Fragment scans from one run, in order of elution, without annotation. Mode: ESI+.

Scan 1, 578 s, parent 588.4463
	mz[213.0750]=100
	mz[195.0648]=29
	mz[193.0518]=19
	mz[214.0819]=12
	mz[479.2591]=11
	mz[211.0624]=10
	mz[177.0556]=7
	mz[287.1468]=6
	mz[215.0822]=3
	mz[167.0735]=3

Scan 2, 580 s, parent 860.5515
	mz[860.5495]=100
	mz[471.2366]=28
	mz[800.5345]=17
	mz[415.1798]=17
	mz[527.3013]=16
	mz[801.5379]=8
	mz[581.2394]=6
	mz[731.4097]=6
	mz[378.1954]=5
	mz[528.3096]=5

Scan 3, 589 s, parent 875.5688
	mz[875.5739]=100
	mz[873.5747]=79
	mz[597.2697]=73
	mz[553.2814]=50
	mz[813.5604]=46
	mz[593.2744]=41
	mz[831.5670]=35
	mz[598.2712]=26
	mz[814.5596]=23
	mz[872.5851]=21

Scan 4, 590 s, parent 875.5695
	mz[873.5738]=100
	mz[875.5649]=89
	mz[597.2698]=61
	mz[553.2820]=48
	mz[813.5591]=37
	mz[594.2833]=35
	mz[831.5792]=34
	mz[596.2772]=26
	mz[593.2661]=26
	mz[872.5638]=21

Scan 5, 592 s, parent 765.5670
	mz[345.2173]=100
	mz[389.2064]=27
	mz[346.2203]=22
	mz[323.1553]=22
	mz[575.5051]=20
	mz[390.2066]=17
	mz[388.2423]=17
	mz[317.2185]=14
	mz[763.4694]=13
	mz[705.5449]=13

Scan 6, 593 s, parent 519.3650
	mz[519.3630]=100
	mz[363.1721]=23
	mz[307.1091]=19
	mz[364.1759]=17
	mz[251.0482]=14
	mz[407.2403]=13
	mz[516.4894]=9
	mz[489.4262]=8
	mz[262.2231]=8
	mz[467.4130]=7

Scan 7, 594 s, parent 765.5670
	mz[345.2193]=100
	mz[389.2128]=27
	mz[346.2247]=25
	mz[184.0736]=24
	mz[575.5040]=23
	mz[397.2313]=17
	mz[509.3479]=16
	mz[576.5245]=16
	mz[317.1837]=15
	mz[390.2078]=14

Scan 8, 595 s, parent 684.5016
	mz[309.1294]=100
	mz[382.2243]=53
	mz[512.3616]=30
	mz[625.4814]=25
	mz[684.5057]=23
	mz[340.2125]=23
	mz[624.4849]=23
	mz[210.0790]=20
	mz[308.1442]=19
	mz[439.3474]=18

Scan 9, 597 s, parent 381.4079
	mz[298.3104]=100
	mz[299.3152]=31
	mz[199.9656]=10
	mz[203.1467]=6
	mz[188.0051]=5
	mz[229.1968]=5
	mz[338.3640]=5
	mz[362.2445]=4
	mz[317.1763]=4
	mz[300.3184]=4

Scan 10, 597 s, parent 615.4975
	mz[615.5022]=100
	mz[221.0808]=88
	mz[235.0967]=59
	mz[598.5002]=58
	mz[267.0878]=46
	mz[599.5118]=46
	mz[277.1443]=44
	mz[584.4917]=39
	mz[239.0971]=32
	mz[307.0912]=29

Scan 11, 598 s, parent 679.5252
	mz[391.2586]=100
	mz[279.1324]=23
	mz[521.3939]=23
	mz[595.4625]=20
	mz[392.2617]=18
	mz[465.3301]=16
	mz[679.5304]=13
	mz[596.4699]=12
	mz[353.2068]=9
	mz[677.4927]=9

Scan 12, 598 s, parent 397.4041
	mz[395.3520]=100
	mz[394.3466]=40
	mz[395.4355]=8
	mz[352.3995]=5
	mz[199.9578]=3
	mz[189.0823]=2
	mz[233.1251]=2
	mz[213.0452]=2

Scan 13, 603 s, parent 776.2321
	mz[355.0702]=100
	mz[299.0614]=43
	mz[359.0287]=38
	mz[356.0713]=36
	mz[285.0101]=24
	mz[357.0705]=20
	mz[223.0657]=20
	mz[371.1006]=20
	mz[300.0625]=19
	mz[429.0900]=14

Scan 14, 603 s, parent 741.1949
	mz[241.0701]=100
	mz[299.0606]=68
	mz[239.0531]=65
	mz[359.0290]=62
	mz[225.0436]=41
	mz[195.0659]=33
	mz[281.0535]=23
	mz[415.0415]=22
	mz[341.0183]=21
	mz[326.9670]=19

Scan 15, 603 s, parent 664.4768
	mz[664.4781]=100
	mz[552.3518]=48
	mz[440.2310]=43
	mz[553.3599]=35
	mz[495.2551]=20
	mz[604.4513]=16
	mz[392.2799]=16
	mz[492.3240]=16
	mz[551.3170]=13
	mz[662.4786]=12

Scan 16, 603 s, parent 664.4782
	mz[664.4759]=100
	mz[552.3540]=42
	mz[440.2315]=17
	mz[351.1177]=12
	mz[553.3488]=12
	mz[380.2034]=11
	mz[262.1517]=10
	mz[324.1421]=9
	mz[510.3374]=9
	mz[441.2372]=9

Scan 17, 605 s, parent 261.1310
	mz[261.1306]=100
	mz[236.0772]=24
	mz[234.1479]=15

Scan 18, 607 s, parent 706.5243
	mz[706.5237]=100
	mz[594.4034]=50
	mz[482.2740]=26
	mz[595.4044]=15
	mz[418.2540]=9
	mz[483.2810]=7
	mz[436.2716]=6
	mz[464.2771]=5
	mz[306.1332]=5
	mz[438.2813]=5

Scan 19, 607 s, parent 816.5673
	mz[816.5584]=100
	mz[283.1186]=53
	mz[814.5467]=42
	mz[281.1037]=37
	mz[325.1278]=20
	mz[362.1608]=14
	mz[263.0901]=12
	mz[517.4077]=11
	mz[265.1161]=11
	mz[757.5396]=10

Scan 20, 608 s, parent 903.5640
	mz[903.5756]=100
	mz[593.2753]=96
	mz[623.2507]=94
	mz[624.2565]=59
	mz[594.2796]=52
	mz[885.5574]=43
	mz[309.1280]=37
	mz[592.2673]=31
	mz[886.5546]=26
	mz[605.2357]=26

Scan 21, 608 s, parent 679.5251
	mz[391.2606]=100
	mz[465.3292]=62
	mz[335.1918]=56
	mz[595.4659]=39
	mz[483.3360]=34
	mz[521.3917]=33
	mz[679.5280]=27
	mz[353.2080]=21
	mz[392.2597]=19
	mz[279.1346]=17

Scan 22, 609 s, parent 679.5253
	mz[391.2589]=100
	mz[465.3358]=63
	mz[335.1984]=48
	mz[392.2626]=38
	mz[279.1351]=36
	mz[595.4686]=36
	mz[679.5170]=34
	mz[353.2075]=28
	mz[280.1378]=25
	mz[437.3333]=20

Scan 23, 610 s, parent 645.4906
	mz[177.0878]=100
	mz[286.1439]=64
	mz[337.2325]=51
	mz[378.2333]=39
	mz[193.1228]=39
	mz[304.1541]=29
	mz[309.2049]=29
	mz[265.1751]=21
	mz[322.1608]=19
	mz[469.3489]=17

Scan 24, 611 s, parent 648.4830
	mz[378.2267]=100
	mz[286.1459]=77
	mz[177.0880]=37
	mz[406.2241]=35
	mz[287.1442]=33
	mz[304.1540]=32
	mz[322.1657]=26
	mz[245.1186]=25
	mz[190.1222]=25
	mz[193.1155]=20

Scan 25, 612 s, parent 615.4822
	mz[177.0871]=100
	mz[193.1218]=95
	mz[337.2343]=56
	mz[309.2017]=27
	mz[241.0671]=23
	mz[497.3857]=18
	mz[498.3779]=17
	mz[469.3425]=17
	mz[223.0555]=16
	mz[313.2809]=15

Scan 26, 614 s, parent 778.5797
	mz[778.5789]=100
	mz[184.0736]=28
	mz[355.0717]=6
	mz[775.5449]=5
	mz[776.5386]=3
	mz[357.0663]=3
	mz[597.4858]=3
	mz[299.0742]=3
	mz[341.3130]=2
	mz[261.2177]=2

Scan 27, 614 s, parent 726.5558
	mz[336.1465]=100
	mz[290.1377]=83
	mz[228.0863]=74
	mz[452.3316]=38
	mz[340.2084]=37
	mz[246.1468]=35
	mz[237.0690]=34
	mz[666.5200]=31
	mz[318.1343]=27
	mz[322.2005]=26

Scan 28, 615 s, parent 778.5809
	mz[778.5793]=100
	mz[184.0735]=50
	mz[775.5390]=12
	mz[355.0653]=12
	mz[597.4831]=8
	mz[185.0800]=8
	mz[359.0462]=7
	mz[721.4886]=5
	mz[423.3588]=5
	mz[356.0727]=5

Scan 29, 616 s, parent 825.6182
	mz[334.1644]=100
	mz[306.1721]=32
	mz[352.1771]=17
	mz[335.1666]=16
	mz[332.1460]=13
	mz[316.1568]=10
	mz[288.1654]=9
	mz[464.3000]=8
	mz[823.6041]=8
	mz[350.1580]=7

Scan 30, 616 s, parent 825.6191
	mz[334.1679]=100
	mz[352.1776]=30
	mz[335.1666]=19
	mz[823.5927]=13
	mz[306.1687]=12
	mz[288.1641]=10
	mz[332.1501]=10
	mz[464.3053]=9
	mz[822.5289]=9
	mz[353.1722]=7

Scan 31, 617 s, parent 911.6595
	mz[378.1924]=100
	mz[379.1897]=29
	mz[396.2119]=22
	mz[360.1793]=19
	mz[332.1844]=16
	mz[871.5735]=15
	mz[909.5627]=15
	mz[539.2389]=15
	mz[856.6057]=12
	mz[632.2571]=11

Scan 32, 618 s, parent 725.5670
	mz[294.1316]=100
	mz[248.1289]=26
	mz[336.1473]=25
	mz[290.1414]=22
	mz[312.1430]=21
	mz[340.2087]=21
	mz[706.6246]=19
	mz[316.1144]=18
	mz[244.1294]=18
	mz[220.1316]=16

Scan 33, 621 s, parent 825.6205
	mz[334.1661]=100
	mz[352.1739]=73
	mz[335.1686]=27
	mz[306.1716]=21
	mz[316.1541]=16
	mz[288.1583]=13
	mz[353.1790]=12
	mz[350.1599]=10
	mz[260.1689]=6
	mz[332.1485]=5

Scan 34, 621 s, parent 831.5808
	mz[831.5787]=100
	mz[770.5492]=30
	mz[828.5650]=12
	mz[829.5657]=10
	mz[772.5533]=9
	mz[771.5474]=7
	mz[335.1714]=6
	mz[339.1478]=6
	mz[334.1635]=6
	mz[352.1773]=5

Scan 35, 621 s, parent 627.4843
	mz[213.0750]=100
	mz[193.1224]=65
	mz[177.0935]=32
	mz[337.2413]=29
	mz[243.2206]=26
	mz[608.2914]=23
	mz[205.1272]=22
	mz[252.1953]=22
	mz[317.1986]=21
	mz[209.0680]=19

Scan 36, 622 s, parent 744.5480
	mz[308.1481]=100
	mz[264.2684]=79
	mz[251.0928]=65
	mz[599.5071]=55
	mz[575.5003]=46
	mz[742.5268]=43
	mz[632.4182]=36
	mz[684.5093]=32
	mz[309.1512]=26
	mz[688.5099]=25

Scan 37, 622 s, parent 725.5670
	mz[294.1312]=100
	mz[382.2245]=49
	mz[666.5266]=38
	mz[312.1471]=30
	mz[295.1354]=29
	mz[554.4031]=27
	mz[250.1440]=23
	mz[313.1485]=18
	mz[667.5250]=15
	mz[536.3907]=15

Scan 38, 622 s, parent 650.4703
	mz[650.4693]=100
	mz[589.4444]=52
	mz[213.0771]=51
	mz[535.3215]=42
	mz[647.4509]=31
	mz[648.4534]=31
	mz[537.3406]=31
	mz[477.3197]=19
	mz[304.1580]=18
	mz[536.3241]=16

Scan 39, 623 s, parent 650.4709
	mz[650.4622]=100
	mz[213.0750]=67
	mz[647.4459]=63
	mz[589.4406]=54
	mz[537.3363]=37
	mz[648.4614]=36
	mz[590.4432]=25
	mz[478.3249]=24
	mz[535.3250]=21
	mz[378.2232]=19

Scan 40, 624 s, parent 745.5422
	mz[745.5382]=100
	mz[684.5174]=26
	mz[685.5187]=13
	mz[632.4115]=13
	mz[572.3884]=12
	mz[743.5209]=12
	mz[742.5184]=11
	mz[573.3951]=9
	mz[308.1568]=9
	mz[686.5208]=7

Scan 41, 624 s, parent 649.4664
	mz[647.4481]=100
	mz[649.4637]=77
	mz[587.4293]=41
	mz[475.3011]=26
	mz[211.0578]=24
	mz[213.0745]=23
	mz[535.3235]=23
	mz[588.4360]=20
	mz[589.4470]=18
	mz[229.0693]=15

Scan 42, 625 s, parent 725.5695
	mz[250.1439]=100
	mz[294.1377]=65
	mz[452.3376]=63
	mz[308.1524]=61
	mz[470.3460]=46
	mz[309.1520]=33
	mz[251.1474]=29
	mz[340.2095]=26
	mz[453.3423]=24
	mz[382.2223]=23

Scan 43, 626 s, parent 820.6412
	mz[389.2090]=100
	mz[317.2185]=70
	mz[315.2054]=53
	mz[390.2078]=41
	mz[818.5806]=35
	mz[332.1479]=34
	mz[318.2296]=33
	mz[345.2214]=33
	mz[334.1614]=31
	mz[361.2109]=25

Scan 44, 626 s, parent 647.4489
	mz[647.4529]=100
	mz[213.0758]=55
	mz[535.3206]=36
	mz[211.0624]=25
	mz[587.4263]=20
	mz[536.3288]=19
	mz[214.0785]=14
	mz[423.1964]=12
	mz[589.4422]=10
	mz[537.3451]=9

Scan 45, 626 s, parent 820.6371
	mz[389.2070]=100
	mz[317.2323]=33
	mz[332.1467]=27
	mz[390.2096]=21
	mz[297.1905]=20
	mz[343.2022]=20
	mz[361.2147]=20
	mz[315.2106]=18
	mz[334.1593]=17
	mz[352.1698]=17

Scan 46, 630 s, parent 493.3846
	mz[381.2596]=100
	mz[493.3871]=39
	mz[382.2649]=22
	mz[270.1400]=11
	mz[459.4731]=8
	mz[269.1380]=7
	mz[327.2155]=6
	mz[381.4255]=6
	mz[490.3088]=6
	mz[233.1594]=5

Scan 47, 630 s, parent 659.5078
	mz[656.4854]=100
	mz[659.5030]=99
	mz[657.4911]=65
	mz[546.3759]=52
	mz[544.3554]=44
	mz[227.0926]=30
	mz[545.3650]=25
	mz[547.3810]=20
	mz[225.0766]=12
	mz[429.3662]=9

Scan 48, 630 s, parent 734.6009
	mz[345.1821]=100
	mz[317.1844]=42
	mz[306.1340]=22
	mz[346.1833]=21
	mz[273.1926]=20
	mz[318.1683]=17
	mz[363.1922]=10
	mz[289.2079]=10
	mz[291.2040]=9
	mz[313.2829]=9

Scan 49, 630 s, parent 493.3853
	mz[381.2619]=100
	mz[493.3890]=54
	mz[269.1367]=38
	mz[382.2649]=13
	mz[217.8781]=8
	mz[398.3612]=8
	mz[309.1172]=7
	mz[236.0862]=6
	mz[428.3655]=6
	mz[383.2635]=6

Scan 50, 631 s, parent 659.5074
	mz[659.5044]=100
	mz[546.3791]=51
	mz[656.4869]=33
	mz[657.4920]=17
	mz[547.3817]=17
	mz[227.0906]=17
	mz[225.0751]=10
	mz[432.2365]=9
	mz[544.3661]=9
	mz[545.3672]=7

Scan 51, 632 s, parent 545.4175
	mz[191.1030]=100
	mz[498.4047]=10
	mz[511.5537]=10
	mz[527.4992]=10
	mz[206.1953]=9
	mz[221.2129]=9
	mz[498.4550]=9
	mz[267.1191]=8
	mz[193.0799]=8
	mz[493.9606]=8

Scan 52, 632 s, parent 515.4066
	mz[515.4020]=100
	mz[483.3806]=81
	mz[484.3864]=17
	mz[434.4003]=7
	mz[494.4952]=7
	mz[437.4318]=6
	mz[218.1933]=6
	mz[497.2223]=6
	mz[185.0099]=5
	mz[486.4546]=5

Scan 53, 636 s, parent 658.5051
	mz[656.4843]=100
	mz[658.4987]=74
	mz[544.3549]=17
	mz[546.3847]=15
	mz[547.3858]=14
	mz[207.0629]=11
	mz[223.1023]=10
	mz[655.5069]=9
	mz[233.1687]=9
	mz[266.1244]=9

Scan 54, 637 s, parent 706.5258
	mz[706.5262]=100
	mz[594.3994]=50
	mz[550.4124]=27
	mz[548.3877]=20
	mz[436.2780]=18
	mz[551.4115]=17
	mz[448.3405]=13
	mz[177.0871]=11
	mz[604.4495]=9
	mz[299.0585]=8

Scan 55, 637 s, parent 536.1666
	mz[299.0611]=100
	mz[281.0517]=46
	mz[282.2788]=36
	mz[326.9655]=30
	mz[344.9798]=20
	mz[301.0563]=20
	mz[262.2490]=16
	mz[300.0594]=13
	mz[415.0439]=13
	mz[359.0260]=11

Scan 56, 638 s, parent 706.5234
	mz[706.5272]=100
	mz[177.0907]=43
	mz[265.1760]=42
	mz[337.2352]=41
	mz[594.3998]=26
	mz[266.1770]=15
	mz[595.3992]=14
	mz[178.0903]=13
	mz[548.3777]=12
	mz[338.2371]=11

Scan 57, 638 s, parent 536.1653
	mz[299.0596]=100
	mz[344.9753]=38
	mz[281.0480]=35
	mz[326.9609]=29
	mz[415.0392]=22
	mz[282.2800]=22
	mz[300.0691]=20
	mz[416.0373]=14
	mz[238.9601]=14
	mz[281.2922]=13

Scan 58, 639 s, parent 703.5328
	mz[177.0874]=100
	mz[337.2340]=84
	mz[265.1778]=48
	mz[338.2443]=35
	mz[425.3260]=30
	mz[426.3298]=25
	mz[193.1199]=24
	mz[497.3761]=18
	mz[550.4105]=17
	mz[223.0668]=15

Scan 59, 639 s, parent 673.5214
	mz[177.0889]=100
	mz[337.2336]=92
	mz[265.1758]=50
	mz[193.1196]=24
	mz[497.3838]=22
	mz[338.2355]=20
	mz[266.1761]=19
	mz[425.3300]=11
	mz[498.3765]=9
	mz[209.1480]=7

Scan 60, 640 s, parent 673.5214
	mz[177.0887]=100
	mz[337.2347]=71
	mz[265.1770]=42
	mz[193.1198]=31
	mz[338.2359]=14
	mz[497.3784]=12
	mz[425.3242]=11
	mz[178.0893]=9
	mz[353.2641]=8
	mz[498.3808]=6

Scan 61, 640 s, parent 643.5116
	mz[337.2365]=100
	mz[193.1183]=87
	mz[177.0910]=77
	mz[497.3807]=31
	mz[338.2396]=22
	mz[365.1989]=17
	mz[265.1738]=16
	mz[354.2708]=11
	mz[424.3732]=10
	mz[498.3875]=9

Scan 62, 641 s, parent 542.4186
	mz[482.3967]=100
	mz[483.3997]=28
	mz[539.4377]=21
	mz[218.1168]=20
	mz[255.1003]=11
	mz[290.1231]=11
	mz[263.2724]=10
	mz[484.3963]=10
	mz[282.2754]=8
	mz[274.2123]=8

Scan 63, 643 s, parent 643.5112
	mz[337.2321]=100
	mz[177.0893]=100
	mz[193.1203]=67
	mz[497.3815]=29
	mz[209.1498]=15
	mz[338.2377]=15
	mz[498.3806]=14
	mz[353.2788]=9
	mz[181.0602]=8
	mz[210.1697]=7

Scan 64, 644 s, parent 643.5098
	mz[337.2352]=100
	mz[193.1207]=75
	mz[497.3795]=34
	mz[177.0967]=21
	mz[354.2648]=17
	mz[353.2627]=14
	mz[498.3946]=11
	mz[209.0236]=11
	mz[561.2842]=10
	mz[311.2995]=10

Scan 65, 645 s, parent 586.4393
	mz[474.3123]=100
	mz[475.3167]=32
	mz[530.3718]=23
	mz[418.2505]=19
	mz[531.3760]=15
	mz[419.2498]=8
	mz[362.1868]=7
	mz[363.1893]=4
	mz[342.2142]=3
	mz[476.3077]=3

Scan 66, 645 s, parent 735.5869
	mz[391.2607]=100
	mz[735.5887]=51
	mz[651.5301]=43
	mz[539.4138]=40
	mz[521.3969]=39
	mz[392.2639]=29
	mz[522.4097]=20
	mz[381.2732]=19
	mz[279.1354]=18
	mz[623.4638]=16

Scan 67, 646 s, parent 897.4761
	mz[563.2291]=100
	mz[619.2941]=59
	mz[675.3489]=50
	mz[564.2320]=40
	mz[620.2806]=28
	mz[676.3503]=23
	mz[415.1770]=15
	mz[565.2372]=14
	mz[731.4044]=11
	mz[528.3090]=10

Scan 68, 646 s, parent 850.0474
	mz[807.9982]=100
	mz[808.9998]=37
	mz[808.0626]=12
	mz[809.9821]=8
	mz[498.3709]=5
	mz[687.5433]=5
	mz[271.2073]=5
	mz[810.0215]=5
	mz[374.2040]=5
	mz[695.9938]=4

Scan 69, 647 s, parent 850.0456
	mz[807.9989]=100
	mz[808.9987]=33
	mz[809.9983]=11
	mz[219.2003]=7
	mz[675.9678]=5
	mz[356.0617]=5
	mz[626.3246]=3
	mz[696.0350]=3
	mz[812.2623]=3

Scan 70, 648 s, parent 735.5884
	mz[391.2588]=100
	mz[651.5316]=45
	mz[409.2663]=44
	mz[392.2586]=40
	mz[521.3895]=38
	mz[539.3975]=29
	mz[570.3123]=28
	mz[735.5869]=26
	mz[733.4246]=24
	mz[233.1243]=23

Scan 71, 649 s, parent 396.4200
	mz[396.4221]=100
	mz[340.3565]=20
	mz[341.3523]=8
	mz[394.3447]=5
	mz[394.3822]=3
	mz[231.2108]=3
	mz[284.2919]=3

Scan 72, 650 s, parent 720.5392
	mz[720.5382]=100
	mz[609.4149]=36
	mz[608.4097]=22
	mz[564.4243]=21
	mz[278.1336]=20
	mz[280.1572]=19
	mz[550.4090]=15
	mz[717.5031]=13
	mz[228.0963]=13
	mz[603.5405]=12

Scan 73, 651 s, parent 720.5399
	mz[720.5363]=100
	mz[608.4146]=57
	mz[565.4388]=13
	mz[548.4034]=13
	mz[496.2802]=12
	mz[609.4095]=11
	mz[390.2617]=10
	mz[452.2895]=9
	mz[436.2726]=8
	mz[452.3247]=8

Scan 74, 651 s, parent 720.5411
	mz[720.5411]=100
	mz[608.4132]=47
	mz[609.4201]=17
	mz[548.3906]=12
	mz[496.2936]=11
	mz[497.2900]=9
	mz[436.2709]=6
	mz[324.1410]=6
	mz[278.1447]=4
	mz[660.5186]=4

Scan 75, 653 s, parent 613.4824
	mz[411.3642]=100
	mz[412.3685]=80
	mz[333.1195]=15
	mz[520.4032]=15
	mz[205.0264]=13
	mz[219.1762]=12
	mz[499.4448]=11
	mz[545.4886]=11
	mz[403.3210]=10
	mz[227.1027]=10

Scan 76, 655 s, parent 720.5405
	mz[720.5422]=100
	mz[608.4139]=61
	mz[496.2892]=26
	mz[609.4165]=22
	mz[548.3929]=9
	mz[436.2714]=8
	mz[278.1430]=7
	mz[324.1443]=6
	mz[610.4166]=6
	mz[497.2885]=5

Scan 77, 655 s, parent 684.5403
	mz[239.0536]=100
	mz[240.0611]=26
	mz[241.0645]=16
	mz[221.0430]=14
	mz[669.4070]=12
	mz[295.1200]=11
	mz[193.0492]=10
	mz[195.0625]=10
	mz[682.5425]=10
	mz[222.0454]=9

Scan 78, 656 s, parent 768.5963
	mz[480.3301]=100
	mz[526.4175]=46
	mz[424.2712]=43
	mz[267.0909]=31
	mz[322.1986]=27
	mz[396.2695]=27
	mz[481.3380]=24
	mz[554.4089]=21
	mz[599.4938]=20
	mz[425.2772]=17

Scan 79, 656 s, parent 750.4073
	mz[709.3788]=100
	mz[711.3749]=58
	mz[710.3823]=36
	mz[712.3823]=16
	mz[410.2431]=6
	mz[690.5223]=5
	mz[693.3621]=4
	mz[711.4532]=4
	mz[245.2284]=4
	mz[365.2833]=4

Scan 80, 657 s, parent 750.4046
	mz[709.3787]=100
	mz[710.3821]=40
	mz[711.3787]=27
	mz[712.3813]=13
	mz[713.3947]=3
	mz[408.3041]=3
	mz[403.2945]=3
	mz[407.3045]=2
	mz[453.3302]=2
	mz[190.0960]=2

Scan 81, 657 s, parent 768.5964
	mz[424.2670]=100
	mz[554.4042]=61
	mz[278.1397]=41
	mz[368.2114]=33
	mz[425.2658]=31
	mz[480.3295]=30
	mz[350.1906]=25
	mz[396.2743]=18
	mz[610.4722]=18
	mz[481.3374]=17

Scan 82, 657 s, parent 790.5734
	mz[790.5816]=100
	mz[787.5828]=53
	mz[786.5800]=43
	mz[491.3659]=29
	mz[618.4207]=19
	mz[678.4519]=17
	mz[709.3915]=15
	mz[355.0619]=13
	mz[376.1735]=12
	mz[575.4965]=11

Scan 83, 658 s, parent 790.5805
	mz[790.5720]=100
	mz[786.5834]=91
	mz[787.5814]=84
	mz[788.5843]=65
	mz[709.3911]=36
	mz[675.4694]=28
	mz[348.1757]=26
	mz[219.1776]=23
	mz[787.6516]=23
	mz[185.0891]=20

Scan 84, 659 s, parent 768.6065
	mz[278.1402]=100
	mz[322.1289]=90
	mz[424.2646]=54
	mz[294.1352]=43
	mz[480.3343]=41
	mz[350.1952]=38
	mz[279.1431]=27
	mz[334.1982]=23
	mz[304.1171]=21
	mz[378.1863]=20

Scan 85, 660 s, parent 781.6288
	mz[336.1431]=100
	mz[246.1488]=57
	mz[184.0731]=55
	mz[290.1367]=53
	mz[318.1347]=22
	mz[337.1475]=21
	mz[244.1341]=20
	mz[292.1598]=18
	mz[316.1187]=18
	mz[291.1444]=15

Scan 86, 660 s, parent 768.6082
	mz[278.1389]=100
	mz[322.1279]=98
	mz[304.1180]=52
	mz[323.1292]=34
	mz[424.2658]=26
	mz[276.1270]=25
	mz[368.2030]=24
	mz[350.1927]=19
	mz[279.1396]=16
	mz[232.1343]=16

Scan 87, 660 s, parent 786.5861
	mz[786.5819]=100
	mz[784.5740]=22
	mz[184.0754]=21
	mz[281.1038]=9
	mz[674.4712]=6
	mz[376.1796]=4
	mz[672.4518]=4
	mz[675.4596]=4
	mz[491.3955]=3
	mz[562.3323]=3

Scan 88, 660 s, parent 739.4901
	mz[739.4893]=100
	mz[391.2595]=14
	mz[392.2617]=6
	mz[651.5264]=6
	mz[600.5011]=6
	mz[409.2592]=5
	mz[652.5248]=5
	mz[522.3876]=5
	mz[276.1334]=5
	mz[737.5898]=5

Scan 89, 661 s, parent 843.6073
	mz[843.6121]=100
	mz[783.5917]=15
	mz[341.1324]=11
	mz[471.3359]=9
	mz[841.5618]=9
	mz[440.3519]=8
	mz[784.5943]=8
	mz[762.5936]=8
	mz[195.0912]=8
	mz[418.2723]=8

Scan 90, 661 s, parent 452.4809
	mz[452.4792]=100
	mz[323.0966]=16
	mz[419.4540]=9
	mz[394.2453]=9
	mz[331.3278]=9
	mz[242.2317]=8
	mz[227.0726]=8
	mz[291.1906]=7

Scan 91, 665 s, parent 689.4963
	mz[689.4973]=100
	mz[577.3663]=36
	mz[241.0724]=28
	mz[578.3707]=14
	mz[579.3857]=11
	mz[223.0606]=9
	mz[465.2388]=9
	mz[242.0770]=8
	mz[197.0795]=8
	mz[221.0456]=6

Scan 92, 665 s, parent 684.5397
	mz[239.0568]=100
	mz[241.0693]=57
	mz[240.0601]=32
	mz[221.0448]=30
	mz[193.0497]=22
	mz[222.0446]=17
	mz[195.0649]=16
	mz[197.0806]=15
	mz[217.0345]=13
	mz[313.1497]=11

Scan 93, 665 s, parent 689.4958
	mz[689.4948]=100
	mz[577.3763]=16
	mz[578.3740]=11
	mz[241.0710]=9
	mz[465.2458]=6
	mz[195.0613]=4
	mz[298.1341]=3
	mz[466.2510]=3
	mz[580.3787]=3
	mz[179.0322]=2

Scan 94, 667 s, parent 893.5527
	mz[539.2394]=100
	mz[893.5493]=57
	mz[615.2571]=45
	mz[540.2442]=31
	mz[616.2567]=25
	mz[614.2501]=12
	mz[541.2443]=10
	mz[617.2652]=6
	mz[583.2215]=6
	mz[890.5537]=5

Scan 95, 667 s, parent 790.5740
	mz[790.5759]=100
	mz[788.5828]=34
	mz[787.5839]=16
	mz[575.5084]=11
	mz[309.2215]=9
	mz[501.4109]=8
	mz[548.3886]=8
	mz[774.2272]=7
	mz[493.3680]=7
	mz[726.5895]=7

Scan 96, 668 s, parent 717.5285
	mz[717.5287]=100
	mz[685.5168]=40
	mz[282.2782]=32
	mz[187.0960]=23
	mz[641.4991]=23
	mz[597.4420]=20
	mz[215.0407]=18
	mz[197.1570]=18
	mz[678.6158]=18
	mz[354.2683]=18

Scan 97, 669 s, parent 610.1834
	mz[355.0668]=100
	mz[285.0080]=41
	mz[239.0957]=34
	mz[299.0595]=26
	mz[221.0851]=25
	mz[268.9820]=19
	mz[400.9918]=16
	mz[415.0434]=15
	mz[419.9919]=15
	mz[357.0701]=15

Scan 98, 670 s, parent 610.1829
	mz[355.0706]=100
	mz[239.0940]=54
	mz[299.0605]=46
	mz[285.0117]=34
	mz[356.0691]=30
	mz[281.0514]=23
	mz[418.9958]=22
	mz[357.0688]=18
	mz[266.9965]=16
	mz[400.9879]=13

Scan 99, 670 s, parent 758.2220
	mz[299.0614]=100
	mz[359.0287]=69
	mz[281.0502]=61
	mz[239.0957]=46
	mz[184.0733]=44
	mz[285.0131]=35
	mz[341.0158]=33
	mz[300.0651]=31
	mz[360.0286]=31
	mz[240.0950]=28

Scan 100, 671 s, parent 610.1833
	mz[355.0697]=100
	mz[299.0609]=42
	mz[239.0956]=36
	mz[285.0112]=36
	mz[356.0681]=28
	mz[418.9966]=23
	mz[357.0677]=17
	mz[266.9991]=17
	mz[400.9841]=14
	mz[300.0650]=13

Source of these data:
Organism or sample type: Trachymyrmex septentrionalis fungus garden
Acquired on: maXis
Method: C18 reversed phase, ESI, maXis Q-TOF
Material: fungus garden
Extract: dichloromethane/methanol
Data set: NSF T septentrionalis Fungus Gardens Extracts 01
